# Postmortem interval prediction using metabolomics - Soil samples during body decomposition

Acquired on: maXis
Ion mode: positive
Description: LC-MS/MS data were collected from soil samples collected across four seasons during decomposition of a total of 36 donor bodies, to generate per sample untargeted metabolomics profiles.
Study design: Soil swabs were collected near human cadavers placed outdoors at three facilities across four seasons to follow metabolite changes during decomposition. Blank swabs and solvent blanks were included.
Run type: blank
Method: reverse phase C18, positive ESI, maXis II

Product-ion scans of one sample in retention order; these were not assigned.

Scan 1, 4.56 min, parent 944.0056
# mass	relative abundance %
133.095	9.3
172.107	15.2
267.907	10.0
337.104	9.3
377.163	13.0
403.086	12.4
424.469	17.1
480.303	16.3
506.869	14.1
663.371	8.9
758.136	16.7
827.519	11.1
933.846	11.5
944.010	100.0

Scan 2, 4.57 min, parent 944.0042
# mass	relative abundance %
197.129	58.4
233.084	93.9
365.137	72.3
418.251	69.2
436.806	56.9
436.975	61.5
465.031	75.4
509.937	83.1
528.926	81.5
663.250	58.4
677.986	69.2
705.677	64.6
893.203	100.0
906.014	70.8

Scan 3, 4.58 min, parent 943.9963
# mass	relative abundance %
233.070	87.7
291.138	83.1
321.049	57.0
338.084	75.4
356.985	63.1
440.980	100.0
456.220	86.2
468.860	86.2
482.742	75.4
615.286	50.8
651.033	77.0
686.224	53.9
745.974	78.5
749.232	61.6

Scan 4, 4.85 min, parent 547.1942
# mass	relative abundance %
231.066	2.4
233.080	15.8
234.081	3.9
337.101	100.0
338.102	17.1
339.111	3.5
389.051	2.1
407.048	2.1

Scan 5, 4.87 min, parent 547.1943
# mass	relative abundance %
233.029	2.9
233.075	12.6
234.087	3.6
337.010	3.4
337.103	100.0
338.106	17.9
339.115	2.6
365.128	2.7
526.989	2.0
545.280	2.7

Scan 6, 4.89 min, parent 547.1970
# mass	relative abundance %
210.919	2.1
233.071	10.1
234.063	3.1
337.007	5.0
337.105	100.0
338.056	3.0
338.101	20.4
339.093	2.9

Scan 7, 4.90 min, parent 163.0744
# mass	relative abundance %
105.033	39.9
106.032	8.0
136.072	9.4
136.910	6.2
163.072	100.0

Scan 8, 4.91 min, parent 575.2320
# mass	relative abundance %
233.063	6.5
234.146	6.3
261.058	11.3
261.104	39.0
281.062	6.7
285.039	7.3
337.017	9.6
337.103	89.9
338.107	17.2
364.243	6.8
365.101	28.7
365.138	100.0
366.134	17.6
367.133	6.3

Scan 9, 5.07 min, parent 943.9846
# mass	relative abundance %
167.098	100.0
256.917	67.1
338.889	62.0
384.842	45.6
416.837	46.8
416.887	55.7
461.105	72.1
483.084	53.1
536.014	43.0
631.113	55.7
666.984	51.9
717.009	59.5
867.408	49.4
941.995	45.6

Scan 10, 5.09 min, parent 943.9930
# mass	relative abundance %
231.049	10.8
233.083	12.5
337.100	18.2
355.185	8.2
367.032	9.0
434.140	5.7
577.121	5.5
629.797	9.2
659.227	5.5
666.376	6.5
713.248	10.0
724.774	6.5
733.008	5.1
944.001	100.0

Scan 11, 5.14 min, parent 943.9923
# mass	relative abundance %
215.007	8.2
303.034	9.6
337.099	21.4
338.099	12.5
366.150	8.2
402.930	8.0
411.017	8.7
454.954	10.1
481.113	11.8
584.069	9.6
609.198	10.1
664.311	8.9
830.063	11.8
944.002	100.0

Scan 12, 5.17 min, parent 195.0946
# mass	relative abundance %
121.030	51.2
140.030	100.0
167.060	87.8
179.086	87.8

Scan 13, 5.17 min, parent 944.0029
# mass	relative abundance %
261.155	9.9
292.800	8.4
337.093	11.0
337.175	4.2
338.108	8.4
343.982	6.8
365.139	9.4
464.764	8.4
465.011	4.4
613.340	9.9
677.984	12.8
770.983	13.6
909.175	6.8
943.992	100.0

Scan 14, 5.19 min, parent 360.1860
# mass	relative abundance %
105.027	21.1
161.114	9.0
162.863	9.9
163.074	100.0
164.081	12.4
217.047	12.8
248.140	9.2
336.109	8.5
343.150	11.7

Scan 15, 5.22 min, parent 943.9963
# mass	relative abundance %
223.155	8.2
337.124	10.8
344.865	10.0
377.030	7.8
419.108	7.1
426.254	8.4
495.162	5.6
590.709	4.9
608.999	5.3
633.033	5.3
747.289	6.1
774.910	5.5
927.000	5.2
944.003	100.0

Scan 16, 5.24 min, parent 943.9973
# mass	relative abundance %
261.051	8.2
261.145	8.4
313.023	5.4
337.078	17.8
337.108	5.6
338.119	6.4
339.220	7.1
343.919	8.5
399.987	6.3
415.232	5.7
421.995	5.9
632.118	7.8
658.993	6.6
943.995	100.0

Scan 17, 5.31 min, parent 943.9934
# mass	relative abundance %
214.133	11.7
285.046	16.6
337.078	10.8
337.108	18.7
371.054	11.1
400.006	15.7
424.423	19.3
553.309	9.9
622.085	9.9
640.223	9.9
663.357	9.9
679.800	10.8
693.122	10.5
943.994	100.0

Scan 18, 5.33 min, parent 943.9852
# mass	relative abundance %
243.075	10.4
257.926	13.0
357.013	8.4
403.028	12.0
407.118	10.2
471.276	8.9
560.122	10.4
610.371	14.9
631.286	11.0
903.955	11.0
905.006	14.6
906.084	11.5
913.744	9.1
943.993	100.0

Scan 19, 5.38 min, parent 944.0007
# mass	relative abundance %
227.008	86.2
255.132	62.1
326.847	77.6
337.106	53.5
338.130	58.6
471.363	51.7
533.995	100.0
549.099	51.7
562.266	91.4
573.342	51.7
591.110	53.5
613.048	50.0
676.602	60.3
942.070	58.6

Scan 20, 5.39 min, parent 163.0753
# mass	relative abundance %
105.034	8.8
143.038	10.5
163.072	100.0

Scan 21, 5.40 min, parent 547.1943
# mass	relative abundance %
93.012	2.6
233.016	2.3
233.079	16.9
234.091	3.2
255.058	2.6
308.353	2.3
337.027	5.5
337.104	100.0
337.246	2.2
338.110	25.6
339.068	2.1
339.111	5.9
358.149	2.1
435.043	2.2

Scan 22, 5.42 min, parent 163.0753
# mass	relative abundance %
91.026	11.6
105.036	31.0
106.033	2.5
106.084	9.1
121.018	8.6
163.073	100.0

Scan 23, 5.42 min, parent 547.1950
# mass	relative abundance %
233.076	14.2
234.069	2.2
280.076	2.7
336.995	2.1
337.042	6.5
337.102	100.0
338.103	18.0
339.103	5.4
528.163	2.6

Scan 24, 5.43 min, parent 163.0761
# mass	relative abundance %
105.036	100.0
136.063	42.0

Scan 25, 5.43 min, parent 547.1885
# mass	relative abundance %
233.063	10.7
233.081	10.1
253.116	2.0
337.102	100.0
338.106	18.2
339.067	2.4
339.108	3.2
509.484	2.0

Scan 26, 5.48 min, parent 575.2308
# mass	relative abundance %
233.081	7.6
254.025	8.9
259.094	11.0
261.047	8.4
261.107	48.5
262.116	7.5
337.106	100.0
338.101	10.1
365.016	6.8
365.049	9.0
365.079	17.8
365.128	78.3
366.148	26.4
424.858	8.9

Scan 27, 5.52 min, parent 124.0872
# mass	relative abundance %
97.994	14.6
113.969	18.5
124.088	100.0

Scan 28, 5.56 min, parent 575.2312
# mass	relative abundance %
233.082	10.6
236.960	5.7
261.106	48.8
262.069	4.6
262.107	4.9
263.130	4.5
337.039	7.5
337.105	68.7
338.110	23.9
339.117	7.8
365.085	23.9
365.134	100.0
366.102	7.7
366.141	24.7

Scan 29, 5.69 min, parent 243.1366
# mass	relative abundance %
135.111	13.5
186.070	18.2
226.189	13.5
243.140	100.0

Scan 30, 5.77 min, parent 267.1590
# mass	relative abundance %
135.117	11.1
201.976	12.2
215.013	7.7
215.151	11.1
231.064	10.2
233.056	11.1
235.099	12.0
267.155	100.0

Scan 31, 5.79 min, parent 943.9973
# mass	relative abundance %
93.069	70.7
177.089	82.8
193.120	75.9
244.980	69.0
286.893	84.5
337.097	86.2
359.183	100.0
365.122	86.2
365.155	86.2
557.100	75.9
623.229	84.5
626.129	75.9
631.036	87.9
846.982	91.4

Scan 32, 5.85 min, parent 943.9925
# mass	relative abundance %
185.131	59.1
205.026	49.3
228.024	83.1
255.167	56.3
337.091	43.6
339.111	46.5
350.755	64.7
437.189	100.0
449.994	57.7
459.016	45.1
529.062	52.1
600.339	47.9
634.323	52.1
640.927	45.1

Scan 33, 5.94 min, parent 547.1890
# mass	relative abundance %
233.084	12.4
300.894	2.1
320.838	2.5
321.869	2.1
334.134	2.3
337.041	6.1
337.101	100.0
338.053	3.2
338.099	29.5
355.230	2.7
365.157	3.0
486.226	2.1
511.155	2.5

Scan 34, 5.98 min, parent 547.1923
# mass	relative abundance %
233.038	6.3
233.073	19.7
234.080	4.1
281.030	3.5
289.185	5.5
336.934	2.7
336.985	5.7
337.041	13.5
337.104	100.0
338.107	29.2
339.128	4.3
365.045	3.0
365.127	3.1
409.263	2.7

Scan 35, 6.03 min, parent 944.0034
# mass	relative abundance %
170.111	16.8
187.087	14.2
210.132	11.8
245.153	18.0
337.079	11.8
423.169	6.9
510.190	10.6
515.015	13.2
569.127	8.0
630.021	11.1
631.002	9.5
632.829	8.5
663.350	8.0
943.997	100.0

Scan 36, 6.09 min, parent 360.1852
# mass	relative abundance %
163.074	100.0
178.084	4.6
220.091	12.3
259.083	8.9
300.990	5.4
337.199	10.8
341.058	8.1
343.148	2.3
344.151	8.9

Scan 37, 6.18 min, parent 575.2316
# mass	relative abundance %
210.039	5.3
233.083	12.4
261.107	20.1
262.125	5.0
337.104	66.4
338.073	8.5
338.106	28.2
339.098	4.7
365.016	5.1
365.073	5.1
365.134	100.0
366.083	5.8
366.136	16.9
516.802	5.3

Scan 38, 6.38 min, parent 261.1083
# mass	relative abundance %
159.053	6.1
197.200	1.5
199.141	6.2
203.033	5.9
225.141	3.2
235.217	5.8
242.201	5.0
258.897	1.3
261.106	100.0

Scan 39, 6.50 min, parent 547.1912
# mass	relative abundance %
198.067	2.9
232.910	2.2
233.004	2.8
233.077	15.8
235.078	2.5
248.164	2.1
319.196	2.0
327.175	2.4
334.911	2.5
337.009	2.3
337.099	100.0
338.097	23.4
339.106	2.2
365.117	3.5

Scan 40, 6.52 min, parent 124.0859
# mass	relative abundance %
83.091	8.8
114.969	13.3
124.086	100.0

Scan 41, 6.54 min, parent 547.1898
# mass	relative abundance %
232.124	2.1
233.078	13.7
234.078	2.1
336.977	3.3
337.056	11.7
337.103	100.0
338.034	3.2
338.103	23.4
339.097	3.1
339.121	4.6
406.170	2.0
411.839	3.3
457.965	3.7
479.040	2.5

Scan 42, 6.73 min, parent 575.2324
# mass	relative abundance %
233.071	20.6
261.105	34.3
263.118	5.6
264.098	6.1
337.105	64.7
337.189	5.1
338.065	8.2
338.102	16.1
339.104	4.9
358.974	5.7
365.139	100.0
366.143	22.0
367.120	9.2
427.157	5.6

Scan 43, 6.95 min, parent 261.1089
# mass	relative abundance %
139.061	11.9
261.107	100.0

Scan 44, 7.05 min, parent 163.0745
# mass	relative abundance %
105.033	11.7
163.075	100.0

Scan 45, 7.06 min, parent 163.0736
# mass	relative abundance %
105.034	31.7
163.076	100.0

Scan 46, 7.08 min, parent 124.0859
# mass	relative abundance %
124.054	10.2
124.088	100.0
124.309	3.6

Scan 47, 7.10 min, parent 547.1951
# mass	relative abundance %
233.086	10.8
234.074	2.8
305.128	2.2
337.037	12.6
337.106	100.0
338.106	21.2
339.097	2.8

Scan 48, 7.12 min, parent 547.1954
# mass	relative abundance %
206.085	2.9
233.036	4.4
233.076	11.9
234.060	5.1
262.106	4.7
293.257	5.5
325.081	3.3
336.969	7.4
337.100	100.0
338.059	6.6
338.103	13.9
365.126	3.6
485.337	3.8
502.067	3.3

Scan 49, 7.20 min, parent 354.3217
# mass	relative abundance %
83.089	14.5
117.078	11.2
127.098	14.2
149.089	18.3
185.145	17.1
215.010	17.4
223.048	14.7
239.164	14.5
304.275	12.1
331.226	14.7
331.304	100.0
331.383	16.5
332.301	18.0
354.320	26.9

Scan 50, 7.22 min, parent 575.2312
# mass	relative abundance %
177.054	11.2
233.072	20.9
243.101	12.1
257.101	7.2
261.116	17.0
263.130	7.7
337.005	9.3
337.099	64.0
338.109	25.6
339.128	7.6
365.080	10.2
365.136	100.0
366.140	38.1
389.038	10.1

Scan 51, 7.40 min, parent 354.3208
# mass	relative abundance %
113.028	8.2
117.073	9.4
136.082	8.4
149.095	7.2
216.896	7.6
230.144	10.0
311.266	8.6
313.271	7.6
324.218	13.7
331.200	7.6
331.307	100.0
332.303	18.7
352.122	10.0
352.758	7.6

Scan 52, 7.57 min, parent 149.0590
# mass	relative abundance %
105.023	15.3
149.060	100.0

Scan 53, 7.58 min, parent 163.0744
# mass	relative abundance %
105.035	30.5
163.073	100.0

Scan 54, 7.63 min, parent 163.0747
# mass	relative abundance %
105.029	100.0
117.972	69.7

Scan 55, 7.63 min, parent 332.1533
# mass	relative abundance %
89.045	11.9
149.061	100.0
150.059	14.6
151.091	11.0
295.176	8.7

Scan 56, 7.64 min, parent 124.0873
# mass	relative abundance %
123.082	9.6
124.058	27.3
124.087	100.0
124.376	5.7

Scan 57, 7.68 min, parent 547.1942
# mass	relative abundance %
228.936	4.2
231.098	3.8
232.896	4.2
233.068	14.2
234.082	5.5
259.157	4.4
305.138	4.4
335.149	5.5
337.012	4.3
337.103	100.0
338.037	4.3
338.056	3.8
338.109	19.4
339.077	9.3

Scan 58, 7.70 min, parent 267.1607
# mass	relative abundance %
171.075	76.1
205.112	100.0
223.090	41.3

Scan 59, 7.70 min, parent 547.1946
# mass	relative abundance %
95.087	4.3
170.970	3.8
198.054	2.9
222.774	2.8
233.037	4.8
233.077	14.5
240.106	3.9
249.052	6.6
337.040	5.6
337.102	100.0
338.106	22.0
339.082	4.1
345.009	4.4
545.281	4.4

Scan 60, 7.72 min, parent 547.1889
# mass	relative abundance %
231.040	5.2
232.999	7.5
233.075	19.1
278.889	5.0
334.919	3.7
337.105	100.0
338.116	27.9
338.334	2.3
343.199	6.5
345.257	5.7
365.128	3.4
